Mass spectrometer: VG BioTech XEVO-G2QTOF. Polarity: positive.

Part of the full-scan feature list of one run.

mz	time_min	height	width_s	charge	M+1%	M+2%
283.172	5.69	6.5e2	1	-	-	-
526.280	5.69	6.5e2	1	-	-	-
389.282	5.69	6.1e2	3	-	-	-
329.248	5.69	9.2e2	2	1	24	-
549.274	5.69	6.2e2	1	-	-	-
408.299	5.69	1.0e3	2	-	-	-
541.266	5.69	7.0e2	3	1	52	-
524.261	5.69	1.1e3	3	-	-	-
1073.526	5.69	8.8e2	1	-	-	-
587.331	5.69	8.1e2	1	-	-	-
1104.489	5.69	6.2e2	1	1	36	-
467.319	5.70	7.3e2	2	-	-	-
1031.520	5.70	6.2e2	2	-	-	-
259.205	5.70	8.4e2	6	-	-	-
827.438	5.70	1.5e3	2	-	-	-
647.378	5.70	1.2e3	2	1	40	-
293.211	5.70	8.4e2	2	-	-	-
1103.485	5.70	8.3e2	1	-	-	-
648.375	5.70	5.6e2	2	-	-	-
520.291	5.70	1.3e3	5	-	-	-
281.153	5.70	8.0e2	4	1	27	-
969.485	5.70	8.0e2	3	-	-	-
311.236	5.70	6.6e2	2	-	-	-
1104.502	5.70	6.0e2	1	-	-	-
435.253	5.71	8.9e2	1	-	-	-
450.235	5.71	6.7e2	1	-	-	-
300.169	5.71	5.8e2	3	-	-	-
1270.629	5.71	1.1e3	1	-	-	-
809.432	5.71	9.7e2	4	-	-	-
501.312	5.71	1.1e3	1	-	-	-
991.529	5.71	6.8e2	3	1	25	-
468.251	5.71	6.5e2	3	-	-	-
828.446	5.71	5.6e2	1	-	-	-
1252.637	5.71	1.4e3	3	-	-	-
317.174	5.71	9.4e2	3	-	-	-
283.168	5.71	7.6e2	3	-	-	-
483.314	5.71	7.0e2	1	-	-	-
444.310	5.71	6.5e2	3	-	-	-
987.494	5.71	5.9e2	2	1	81	-
526.277	5.71	5.4e2	2	-	-	-
990.528	5.72	1.5e3	3	-	-	-
1008.514	5.72	1.1e3	2	-	-	-
431.219	5.72	5.6e2	3	-	-	-
170.089	5.72	1.7e3	4	-	-	-
251.179	5.72	1.1e3	3	-	-	-
171.101	5.72	1.0e3	3	-	-	-
635.322	5.72	6.4e2	3	-	-	-
709.349	5.72	6.3e2	2	-	-	-
653.336	5.72	1.6e3	3	1	36	-
519.333	5.72	1.1e3	4	-	-	-
187.097	5.72	8.2e2	2	-	-	-
785.413	5.74	1.5e3	3	1	27	-
805.346	5.74	9.8e2	4	-	-	-
469.261	5.74	8.0e2	4	-	-	-
237.164	5.74	7.6e2	3	-	-	-
812.432	5.74	7.0e2	3	1	41	-
1497.747	5.74	6.3e2	2	1	104	-
552.291	5.74	6.2e2	2	-	-	-
273.222	5.74	1.4e3	4	-	-	-
672.345	5.74	1.3e3	2	-	-	-
805.331	5.74	1.1e3	3	-	-	-
467.246	5.74	1.0e3	1	-	-	-
303.232	5.74	9.4e2	5	-	-	-
1497.727	5.74	5.9e2	2	-	-	-
207.066	5.75	7.1e2	3	-	-	-
769.392	5.75	2.0e3	3	-	-	-
451.244	5.75	9.8e2	3	-	-	-
551.285	5.75	1.5e3	4	1	41	14
290.089	5.75	5.8e2	5	-	-	-
486.272	5.75	7.3e2	1	-	-	-
812.444	5.76	8.8e2	3	-	-	-
1351.620	5.76	5.5e2	1	-	-	-
1006.505	5.76	9.7e2	1	-	-	-
981.356	5.76	5.9e2	1	1	91	-
303.222	5.76	5.7e2	1	-	-	-
273.218	5.76	8.2e2	1	-	-	-
785.421	5.76	7.3e2	2	-	-	-
407.282	5.76	7.2e2	1	-	-	-
769.375	5.77	7.2e2	1	-	-	-
590.280	5.77	1.7e3	3	-	-	-
302.215	5.77	7.2e2	1	-	-	-
1000.539	5.77	5.6e2	2	1	37	-
981.367	5.77	5.5e2	2	-	-	-
709.366	5.77	8.4e2	1	-	-	-
269.223	5.77	7.3e2	1	-	-	-
463.270	5.77	8.9e2	3	-	-	-
653.324	5.77	6.0e2	1	-	-	-
339.109	5.78	6.0e2	1	-	-	-
549.221	5.78	5.7e2	1	-	-	-
111.020	5.78	6.4e2	6	-	-	-
249.184	5.78	1.7e3	3	-	-	-
175.147	5.78	1.0e3	4	-	-	-
591.281	5.78	7.1e2	1	1	53	-
231.050	5.78	1.0e3	7	-	-	-
305.246	5.78	9.1e2	1	-	-	-
133.101	5.78	6.6e2	3	-	-	-
627.279	5.78	6.5e2	2	-	-	-
201.163	5.79	6.9e2	3	-	-	-
302.219	5.79	6.5e2	2	-	-	-
207.066	5.79	5.5e2	1	-	-	-
634.375	5.79	6.7e2	1	1	45	-
249.060	5.79	5.5e2	1	-	-	-
767.400	5.79	1.6e3	1	-	-	-
627.291	5.79	5.7e2	1	-	-	-
459.311	5.79	1.8e3	3	-	-	-
255.207	5.79	1.4e3	1	-	-	-
149.132	5.79	7.2e2	3	-	-	-
749.385	5.79	6.5e2	1	1	52	-
519.332	5.80	8.1e2	1	-	-	-
634.385	5.80	6.6e2	1	-	-	-
339.114	5.80	6.4e2	1	-	-	-
483.311	5.80	6.2e2	1	-	-	-
327.231	5.80	5.7e2	1	-	-	-
235.206	5.80	1.7e3	3	1	18	-
705.337	5.80	6.1e2	1	-	-	-
201.165	5.80	7.1e2	3	-	-	-
127.112	5.80	6.7e2	2	-	-	-
487.276	5.80	6.0e2	1	-	-	-
287.237	5.81	1.5e3	3	-	-	-
519.343	5.81	6.6e2	1	-	-	-
143.106	5.81	5.9e2	3	-	-	-
707.366	5.81	1.5e3	3	-	-	-
171.101	5.81	1.3e3	3	-	-	-
305.247	5.81	1.1e3	2	-	-	-
109.101	5.81	7.8e2	3	-	-	-
147.117	5.81	7.0e2	4	-	-	-
425.310	5.81	6.9e2	1	-	-	-
483.305	5.81	6.9e2	1	-	-	-
569.236	5.81	1.4e3	1	-	-	-
439.284	5.81	1.8e3	2	1	33	-
765.376	5.81	7.0e2	1	-	-	-
705.351	5.82	9.4e2	2	-	-	-
339.107	5.82	1.5e3	3	-	-	-
195.066	5.82	5.8e2	3	-	-	-
365.142	5.82	1.2e3	2	-	-	-
1351.617	5.82	1.0e3	3	-	-	-
765.365	5.82	7.9e2	1	-	-	-
1151.449	5.83	1.7e3	1	-	-	-
483.315	5.83	7.0e2	1	-	-	-
1087.488	5.83	6.5e2	2	-	-	-
533.199	5.83	1.9e3	2	-	-	-
1352.614	5.83	7.1e2	2	-	-	-
1115.454	5.83	5.5e2	1	-	-	-
434.241	5.83	1.4e3	4	-	-	-
612.279	5.83	5.8e2	3	-	-	-
452.252	5.84	1.9e3	4	1	37	-
513.195	5.84	1.5e3	4	1	25	-
297.185	5.84	6.2e2	3	-	-	-
1017.467	5.84	1.8e3	4	-	-	-
471.268	5.84	5.9e2	2	-	-	-
735.298	5.84	7.8e2	2	-	-	-
1116.458	5.84	6.4e2	2	-	-	-
1133.469	5.84	1.2e3	2	-	-	-
382.140	5.84	7.3e2	2	-	-	-
1097.422	5.85	1.3e3	2	1	59	-
1153.459	5.85	1.3e3	3	-	-	-
1018.468	5.85	9.8e2	3	1	62	-
1036.479	5.85	1.9e3	4	-	-	-
1133.425	5.85	1.7e3	1	-	-	-
1073.501	5.85	1.5e3	5	-	-	-
1115.440	5.85	1.2e3	1	1	86	33
1055.493	5.85	1.3e3	4	-	-	-
265.158	5.85	9.2e2	2	1	20	-
1000.452	5.85	6.2e2	2	-	-	-
570.231	5.85	1.1e3	2	-	-	-
973.538	5.85	1.0e3	1	-	-	-
303.232	5.85	6.7e2	3	-	-	-
171.091	5.85	6.6e2	2	-	-	-
467.238	5.85	5.9e2	3	-	-	-
999.457	5.86	1.0e3	3	-	-	-
955.518	5.86	6.5e2	3	1	58	-
1037.478	5.86	8.7e2	2	1	37	-
1135.445	5.86	7.5e2	5	-	-	-
1115.407	5.86	6.7e2	2	-	-	-
471.268	5.86	6.3e2	1	-	-	-
623.199	5.86	6.2e2	1	-	-	-
735.309	5.86	1.2e3	3	-	-	-
423.282	5.86	9.1e2	1	-	-	-
107.085	5.86	7.0e2	5	-	-	-
1037.504	5.86	5.7e2	1	-	-	-
151.075	5.87	6.2e2	5	-	-	-
937.511	5.87	6.2e2	3	1	59	-
1092.529	5.87	6.2e2	1	-	-	-
453.256	5.87	5.6e2	0	-	-	-
488.270	5.87	1.2e3	3	-	-	-
1152.484	5.87	1.0e3	1	-	-	-
1097.411	5.87	1.0e3	1	-	-	-
301.180	5.87	1.1e3	4	-	-	-
1115.454	5.87	5.6e2	1	-	-	-
1037.481	5.87	8.1e2	1	-	-	-
1154.456	5.87	6.8e2	2	-	-	-
1097.443	5.87	6.3e2	1	-	-	-
735.303	5.88	9.3e2	2	1	54	-
405.278	5.88	6.6e2	2	-	-	-
265.161	5.88	8.6e2	2	-	-	-
425.306	5.88	5.6e2	4	-	-	-
449.237	5.88	8.6e2	2	-	-	-
1351.602	5.88	7.6e2	1	-	-	-
1115.428	5.89	6.3e2	1	-	-	-
602.259	5.89	7.6e2	5	-	-	-
449.231	5.89	1.4e3	4	1	32	-
1133.422	5.90	1.0e3	1	-	-	-
602.268	5.90	5.9e2	2	1	48	-
1153.449	5.90	1.1e3	1	-	-	-
471.267	5.90	5.5e2	5	-	-	-
1133.461	5.91	1.1e3	3	-	-	-
1054.480	5.91	1.2e3	1	1	51	-
265.157	5.91	7.5e2	3	-	-	-
217.193	5.91	5.5e2	4	1	26	-
623.192	5.91	5.7e2	3	1	26	-
1055.501	5.91	7.1e2	2	-	-	-
1073.514	5.91	9.9e2	1	-	-	-
301.179	5.92	1.4e3	4	-	-	-
1036.475	5.92	6.5e2	2	1	68	-
525.267	5.92	6.0e2	4	-	-	-
217.196	5.92	7.0e2	3	-	-	-
1054.500	5.92	1.2e3	2	-	-	-
265.159	5.92	1.0e3	1	-	-	-
407.298	5.92	5.8e2	2	1	24	-
284.172	5.92	5.4e2	4	-	-	-
269.225	5.92	1.7e3	3	1	20	-
1073.504	5.92	6.8e2	2	-	-	-
733.382	5.93	6.3e2	2	-	-	-
1091.526	5.93	1.1e3	1	-	-	-
525.276	5.93	7.2e2	2	-	-	-
535.288	5.93	9.9e2	3	-	-	-
733.371	5.94	6.0e2	1	1	34	-
439.285	5.94	5.9e2	3	-	-	-
470.265	5.95	6.9e2	2	-	-	-
203.179	5.95	1.1e3	3	1	21	-
301.216	5.96	9.5e2	4	-	-	-
339.108	5.96	8.0e2	1	-	-	-
453.260	5.96	6.6e2	2	-	-	-
487.263	5.96	9.8e2	1	-	-	-
487.281	5.97	5.7e2	0	-	-	-
177.054	5.97	1.8e3	5	-	-	-
405.279	5.97	8.2e2	4	-	-	-
442.305	5.97	6.1e2	2	-	-	-
469.256	5.97	1.2e3	1	-	-	-
339.109	5.98	6.8e2	4	-	-	-
423.256	5.98	7.8e2	1	-	-	-
451.236	5.99	6.0e2	1	-	-	-
425.304	5.99	7.0e2	1	1	21	-
568.241	5.99	6.6e2	1	-	-	-
217.195	5.99	1.1e3	2	-	-	-
443.316	6.00	8.4e2	1	-	-	-
442.304	6.00	9.2e2	3	-	-	-
535.293	6.00	6.9e2	3	-	-	-
439.284	6.01	7.1e2	2	1	31	-
709.380	6.01	1.9e3	3	1	44	15
459.310	6.01	6.8e2	2	-	-	-
691.374	6.01	6.3e2	1	-	-	-
303.228	6.02	6.8e2	1	-	-	-
541.218	6.02	6.2e2	1	-	-	-
255.195	6.02	5.5e2	2	-	-	-
605.245	6.02	8.7e2	2	1	37	-
487.267	6.02	1.5e3	3	1	36	-
1007.536	6.02	9.8e2	2	1	70	-
123.080	6.02	9.0e2	4	-	-	-
407.294	6.02	6.8e2	3	-	-	-
442.301	6.02	6.8e2	1	-	-	-
551.282	6.03	5.7e2	1	-	-	-
707.357	6.03	6.4e2	1	-	-	-
299.164	6.03	1.7e3	3	1	23	-
548.321	6.03	1.6e3	2	1	44	-
520.274	6.03	5.8e2	1	-	-	-
467.248	6.03	5.7e2	1	1	41	-
449.231	6.03	1.1e3	1	-	-	-
551.289	6.03	7.9e2	2	-	-	-
442.312	6.04	5.7e2	1	-	-	-
541.211	6.04	6.7e2	3	-	-	-
587.236	6.04	9.6e2	2	1	44	-
467.228	6.04	5.7e2	1	1	41	-
689.354	6.04	5.5e2	2	-	-	-
201.163	6.04	9.1e2	3	-	-	-
303.234	6.04	9.4e2	1	-	-	-
449.225	6.04	7.5e2	2	-	-	-
1006.549	6.05	6.1e2	1	-	-	-
467.239	6.05	7.4e2	4	-	-	-
437.166	6.05	6.9e2	1	-	-	-
423.289	6.05	1.6e3	6	1	35	-
281.154	6.05	1.5e3	3	-	-	-
287.237	6.05	1.1e3	7	-	-	-
303.231	6.05	1.0e3	1	-	-	-
749.374	6.05	1.9e3	3	1	47	-
605.238	6.05	8.9e2	1	-	-	-
449.232	6.05	8.2e2	1	-	-	-
587.230	6.06	9.6e2	2	-	-	-
548.327	6.06	1.4e3	1	-	-	-
211.134	6.06	6.8e2	3	-	-	-
520.294	6.06	8.9e2	2	-	-	-
177.055	6.06	7.8e2	3	-	-	-
533.223	6.06	6.4e2	1	-	-	-
548.306	6.06	6.1e2	1	-	-	-
750.370	6.07	8.4e2	2	-	-	-
443.311	6.08	5.4e2	1	-	-	-
201.164	6.08	7.8e2	3	-	-	-
158.961	6.08	6.7e2	9	-	-	-
442.301	6.08	6.2e2	4	-	-	-
158.002	6.10	5.6e2	3	-	-	-
535.281	6.10	6.1e2	1	-	-	-
301.217	6.10	1.2e3	5	-	-	-
158.960	6.11	7.2e2	1	-	-	-
485.255	6.11	6.1e2	2	-	-	-
305.248	6.11	6.3e2	1	-	-	-
535.237	6.12	8.7e2	2	-	-	-
609.270	6.12	7.1e2	2	1	20	-
158.963	6.12	5.9e2	2	-	-	-
535.290	6.12	6.1e2	2	1	52	-
609.263	6.14	6.4e2	1	-	-	-
283.171	6.14	7.2e2	2	-	-	-
609.281	6.14	5.8e2	1	1	38	-
520.276	6.15	8.2e2	1	-	-	-
255.197	6.15	1.3e3	2	-	-	-
201.164	6.15	9.4e2	4	-	-	-
467.237	6.16	5.7e2	1	-	-	-
177.054	6.16	9.0e2	5	-	-	-
625.260	6.16	7.3e2	1	-	-	-
548.302	6.16	5.9e2	1	-	-	-
219.174	6.16	5.5e2	3	-	-	-
707.366	6.16	8.4e2	3	1	50	-
203.179	6.16	1.2e3	5	-	-	-
520.272	6.16	6.4e2	2	-	-	-
451.244	6.17	9.0e2	3	1	23	-
303.236	6.17	5.9e2	0	-	-	-
287.237	6.17	1.7e3	5	-	-	-
255.191	6.17	7.9e2	1	-	-	-
568.236	6.17	5.6e2	2	-	-	-
570.250	6.18	5.6e2	2	-	-	-
301.213	6.18	6.7e2	2	-	-	-
568.224	6.18	8.6e2	1	-	-	-
303.233	6.18	6.1e2	1	-	-	-
569.235	6.18	1.7e3	1	-	-	-
423.290	6.19	9.4e2	5	1	35	-
237.186	6.19	7.2e2	6	-	-	-
226.180	6.19	1.1e3	3	-	-	-
397.129	6.19	7.6e2	1	-	-	-
177.053	6.19	7.2e2	2	-	-	-
533.222	6.20	7.5e2	1	-	-	-
570.239	6.20	5.8e2	3	-	-	-
397.132	6.20	6.4e2	1	-	-	-
187.060	6.20	6.2e2	3	-	-	-
869.453	6.20	5.9e2	1	-	-	-
255.195	6.21	1.2e3	5	-	-	-
205.072	6.21	9.3e2	2	-	-	-
549.271	6.21	8.2e2	2	-	-	-
471.275	6.21	5.7e2	4	-	-	-
408.297	6.21	7.5e2	3	-	-	-
437.265	6.21	5.7e2	1	-	-	-
301.217	6.21	1.4e3	2	-	-	-
441.299	6.21	9.0e2	3	-	-	-
1031.512	6.21	6.2e2	1	-	-	-
520.270	6.22	5.5e2	2	-	-	-
127.039	6.22	6.2e2	3	-	-	-
548.304	6.22	6.2e2	2	-	-	-
485.252	6.22	1.3e3	4	-	-	-
444.319	6.22	1.2e3	3	-	-	-
535.239	6.22	7.5e2	2	-	-	-
535.232	6.23	1.0e3	1	-	-	-
367.157	6.23	7.0e2	3	1	29	-
437.269	6.24	6.3e2	3	-	-	-
569.236	6.24	6.9e2	2	-	-	-
435.248	6.24	6.4e2	2	-	-	-
439.282	6.24	5.8e2	3	-	-	-
553.242	6.26	7.8e2	3	-	-	-
1057.527	6.26	7.7e2	2	1	33	-
125.096	6.26	1.2e3	4	-	-	-
453.261	6.26	8.7e2	4	-	-	-
1137.469	6.26	6.8e2	2	1	63	-
123.080	6.27	9.8e2	4	-	-	-
287.237	6.27	1.5e3	6	-	-	-
421.235	6.28	6.2e2	4	-	-	-
449.233	6.28	8.1e2	2	-	-	-
547.202	6.28	1.0e3	3	-	-	-
421.243	6.28	6.6e2	2	-	-	-
203.179	6.28	7.9e2	4	1	16	-
241.215	6.29	8.0e2	2	-	-	-
271.242	6.29	6.8e2	2	-	-	-
329.248	6.29	1.3e3	1	-	-	-
261.221	6.29	1.2e3	3	-	-	-
311.237	6.29	1.2e3	3	-	-	-
553.232	6.29	5.5e2	2	-	-	-
329.243	6.29	1.2e3	1	1	21	-
535.290	6.29	5.8e2	1	1	30	13
535.300	6.29	5.6e2	1	1	31	14
549.213	6.30	5.8e2	1	-	-	-
707.366	6.30	1.2e3	3	1	33	-
411.324	6.30	1.1e3	3	-	-	-
329.248	6.30	1.1e3	2	-	-	-
549.220	6.31	7.1e2	1	-	-	-
267.178	6.31	5.5e2	1	-	-	-
535.239	6.32	8.6e2	3	1	40	-
423.290	6.33	6.1e2	2	-	-	-
441.300	6.33	5.9e2	3	-	-	-
549.274	6.33	5.5e2	2	1	35	-
301.219	6.33	6.5e2	2	-	-	-
393.228	6.34	9.1e2	1	-	-	-
301.215	6.34	7.6e2	2	1	22	17
286.190	6.34	5.6e2	1	-	-	-
535.232	6.34	6.7e2	1	-	-	-
